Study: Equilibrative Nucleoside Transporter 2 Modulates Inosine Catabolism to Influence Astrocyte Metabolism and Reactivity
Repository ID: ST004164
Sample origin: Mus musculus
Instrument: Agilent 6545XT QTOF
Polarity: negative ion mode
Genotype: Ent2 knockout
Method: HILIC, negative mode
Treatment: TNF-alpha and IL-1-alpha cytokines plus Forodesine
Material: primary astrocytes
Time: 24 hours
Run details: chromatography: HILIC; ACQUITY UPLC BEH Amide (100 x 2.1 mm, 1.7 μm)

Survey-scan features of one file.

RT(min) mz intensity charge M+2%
6.64 121.0 2.2e3 - -
6.64 216.1 4.4e2 - -
6.74 159.1 4.1e2 - -
6.75 79.0 3.1e3 - -
6.79 85.0 6.0e2 - -
6.85 85.0 8.3e2 - -
6.91 85.0 6.8e2 - -
6.95 79.0 2.4e3 - -
6.96 194.9 1.1e3 - -
6.97 85.0 6.8e2 - -
7.02 79.0 2.2e3 - -
7.03 85.0 8.5e2 - -
7.03 165.0 6.5e2 - -
7.07 79.0 2.2e3 - -
7.16 116.9 5.4e2 - -
7.17 79.0 2.2e3 - -
7.18 85.0 7.0e2 - -
7.25 85.0 6.0e2 - -
7.27 255.2 3.9e2 - -
7.33 79.0 1.7e3 - -
7.33 85.0 6.3e2 - -
7.36 179.0 3.8e2 - -
7.39 234.0 6.0e2 - -
7.45 258.9 3.9e2 - -
7.46 62.0 6.9e2 - -
7.52 232.9 9.0e2 - -
7.53 85.0 6.8e2 - -
7.54 77.0 1.1e3 - -
7.54 176.9 7.2e2 - -
7.54 155.9 4.7e2 - -
7.54 417.1 3.9e2 - -
7.55 174.0 5.2e2 - -
7.55 175.0 4.6e2 - -
7.57 435.1 5.2e2 - -
7.59 85.0 4.7e2 - -
7.63 1239.6 4.1e2 - -
7.72 85.0 5.5e2 - -
7.78 79.0 1.5e3 - -
7.78 85.0 7.1e2 - -
7.80 234.0 6.1e2 - -
7.95 79.0 1.3e3 - -
8.02 85.0 7.0e2 - -
8.11 234.0 7.8e2 - -
8.12 79.0 1.2e3 - -
8.13 179.0 4.3e2 - -
8.17 116.9 5.6e2 - -
8.18 79.0 1.1e3 - -
8.26 234.0 6.4e2 - -
8.30 97.0 4.9e2 - -
8.33 79.0 1.1e3 - -
8.39 417.1 4.2e2 - -
8.45 79.0 1.1e3 - -
8.45 252.0 3.8e2 - -
8.46 295.0 4.1e2 - -
8.47 435.1 1.4e3 1 -
8.47 259.6 5.1e2 - -
8.49 194.9 1.3e3 - -
8.49 234.0 5.8e2 - -
8.54 175.0 5.2e2 - -
8.64 119.0 2.8e3 - -
8.64 136.9 1.5e3 - -
8.66 79.0 1.1e3 - -
8.66 234.0 5.4e2 - -
8.68 683.3 1.5e3 1 -
8.69 173.0 6.7e3 1 -
8.73 234.0 4.5e2 - -
8.77 154.9 5.1e3 - -
8.84 197.0 1.4e3 - -
8.86 79.0 1.0e3 - -
8.89 155.9 6.1e2 - -
8.92 417.1 3.8e2 - -
8.93 234.0 5.0e2 - -
9.07 272.9 4.1e2 - -
9.10 79.0 1.0e3 - -
9.10 234.0 5.2e2 - -
9.12 295.0 4.0e2 - -
9.13 79.0 8.6e2 - -
9.22 85.0 5.2e2 - -
9.25 234.0 4.5e2 - -
9.27 79.0 9.6e2 - -
9.30 176.9 7.0e2 - -
9.36 477.7 4.2e2 - -
9.37 483.4 4.0e2 - -
9.39 78.0 7.0e2 - -
9.40 79.0 1.2e3 - -
9.46 79.0 8.5e2 - -
9.46 234.0 6.3e2 - -
9.48 120.0 4.6e2 - -
9.55 79.0 8.8e2 - -
9.58 303.5 4.4e2 - -
9.61 79.0 9.8e2 - -
9.62 97.0 4.2e2 - -
9.71 234.0 6.1e2 - -
9.71 66.0 4.6e2 - -
9.72 79.0 9.9e2 - -
9.74 179.0 4.2e2 - -
9.76 463.1 3.9e2 - -
9.81 79.0 9.1e2 - -
9.88 120.0 4.5e2 - -
9.91 484.1 4.1e2 - -
9.93 79.0 8.6e2 - -
9.96 97.0 4.0e2 - -
9.97 234.0 6.1e2 - -
9.98 79.0 8.6e2 - -
10.03 197.0 1.2e3 - -
10.05 234.0 6.4e2 - -
10.05 303.5 3.9e2 - -
10.11 79.0 9.3e2 - -
10.11 234.0 4.9e2 - -
10.15 197.0 1.1e3 - -
10.18 120.0 4.1e2 - -
10.18 272.9 4.0e2 - -
10.22 79.0 7.9e2 - -
10.27 120.0 4.2e2 - -
10.31 234.0 5.5e2 - -
10.34 234.0 6.3e2 - -
10.36 232.9 1.6e3 - -
10.40 179.0 3.8e2 - -
10.41 257.0 4.9e2 - -
10.43 197.0 1.4e3 - -
10.43 66.0 4.9e2 - -
10.46 79.0 7.9e2 - -
10.48 469.1 6.1e2 - -
10.51 79.0 7.9e2 - -
10.53 120.0 4.0e2 - -
10.56 234.0 6.5e2 - -
10.57 83.0 3.9e2 - -
10.61 234.0 5.6e2 - -
10.61 120.0 4.2e2 - -
10.65 120.0 4.7e2 - -
10.66 179.0 4.0e2 - -
10.68 234.0 6.4e2 - -
10.72 234.0 6.1e2 - -
10.80 120.0 4.5e2 - -
10.81 234.0 6.3e2 - -
10.81 272.9 4.0e2 - -
10.83 79.0 7.4e2 - -
10.85 197.0 1.2e3 - -
10.87 463.1 5.8e2 - -
10.88 234.0 5.8e2 - -
10.89 617.1 4.2e2 - -
10.90 121.0 1.9e3 - -
10.90 260.1 4.4e2 - -
10.92 120.0 5.3e2 - -
10.94 234.0 5.6e2 - -
10.95 79.0 7.2e2 - -
10.95 292.9 6.3e2 - -
10.96 156.9 4.9e2 - -
11.00 95.0 2.1e3 - -
11.00 120.0 4.8e2 - -
11.05 197.0 1.0e3 - -
11.05 234.0 6.8e2 - -
11.05 199.0 4.9e2 - -
11.07 197.0 1.3e3 - -
11.09 120.0 4.2e2 - -
11.11 463.1 5.2e2 - -
11.11 120.0 4.9e2 - -
11.14 77.0 1.0e4 - -
11.15 234.0 6.8e2 - -
11.19 120.0 4.4e2 - -
11.21 79.0 8.0e2 - -
11.25 197.0 1.0e3 - -
11.25 234.0 7.3e2 - -
11.25 120.0 5.2e2 - -
11.29 197.0 1.1e3 - -
11.30 79.0 6.6e2 - -
11.30 462.6 3.9e2 - -
11.32 265.1 5.9e2 - -
11.34 120.0 6.2e2 - -
11.35 79.0 8.8e2 - -
11.35 234.0 7.1e2 - -
11.35 426.1 6.4e2 - -
11.35 396.9 5.5e2 - -
11.37 336.9 1.4e3 - -
11.37 259.6 1.3e3 - -
11.37 335.9 4.0e2 - -
11.39 258.9 7.0e2 - -
11.40 303.5 6.2e2 - -
11.42 197.0 9.6e2 - -
11.42 120.0 6.3e2 - -
11.42 251.0 5.0e2 - -
11.43 463.1 6.4e2 - -
11.43 469.1 6.0e2 - -
11.43 208.0 5.3e2 - -
11.43 301.0 4.8e2 - -
11.44 252.0 1.0e3 - -
11.44 483.4 8.8e2 1 -
11.44 79.0 5.5e2 - -
11.46 163.1 3.8e2 - -
11.48 435.1 3.5e3 - -
11.48 469.4 4.3e2 - -
11.48 617.1 4.1e2 - -
11.49 468.7 5.7e2 - -
11.50 164.0 1.8e3 - -
11.50 489.4 6.0e2 - -
11.50 483.1 4.3e2 - -
11.50 329.1 3.8e2 - -
11.50 373.1 4.0e2 - -
11.50 489.1 3.9e2 - -
11.53 436.1 7.7e2 - -
11.55 120.0 6.1e2 - -
11.57 467.0 4.7e2 - -
11.58 463.1 6.9e2 - -
11.58 463.4 4.7e2 - -
11.59 347.1 4.7e2 - -
11.60 189.0 7.3e2 - -
11.60 469.4 4.7e2 - -
11.60 475.1 3.9e2 - -
11.60 237.6 3.9e2 - -
11.60 608.1 3.9e2 - -
11.61 344.0 5.2e2 - -
11.61 516.6 5.1e2 - -
11.61 281.1 3.9e2 - -
11.62 260.1 4.9e2 - -
11.63 416.1 5.2e2 - -
11.63 484.4 4.2e2 - -
11.64 79.0 4.6e2 - -
11.65 483.7 1.1e3 - -
11.65 120.0 6.8e2 - -
11.67 484.1 8.1e2 - -
11.67 489.7 5.4e2 - -
11.67 462.6 3.8e2 - -
11.70 456.1 3.8e2 - -
11.71 623.1 3.9e2 - -
11.72 372.1 3.9e2 - -
11.74 463.1 6.2e2 - -
11.74 477.4 5.0e2 - -
11.75 462.6 4.0e2 - -
11.75 417.1 6.7e2 - -
11.75 467.1 4.6e2 - -
11.76 477.7 9.7e2 - -
11.78 120.0 6.4e2 - -
11.80 146.0 1.3e4 - -
11.85 489.1 4.3e2 - -
11.87 62.0 3.8e2 - -
11.89 478.4 4.7e2 - -
11.91 463.0 5.2e2 - -
11.96 463.0 5.2e2 - -
12.02 463.1 5.4e2 - -
12.04 478.1 7.0e2 - -
12.09 147.0 1.2e3 - -
12.14 120.0 4.4e2 - -
12.21 463.1 5.2e2 - -
12.23 83.0 1.2e3 - -
12.24 98.9 2.1e4 - -
12.24 100.9 5.8e3 - -
12.31 85.0 5.3e2 - -
12.37 478.4 3.9e2 - -
12.59 190.0 5.8e3 - -
12.60 477.4 3.9e2 - -
12.78 234.0 1.8e3 - -
12.81 66.0 1.0e3 - -
12.97 69.0 3.8e2 - -
13.65 121.0 4.1e2 - -
13.78 191.0 4.2e2 - -
14.08 73.0 4.8e2 - -
14.26 73.0 4.9e2 - -
14.40 69.0 4.0e2 - -
14.90 157.0 3.8e2 - -
15.19 157.0 4.7e2 - -
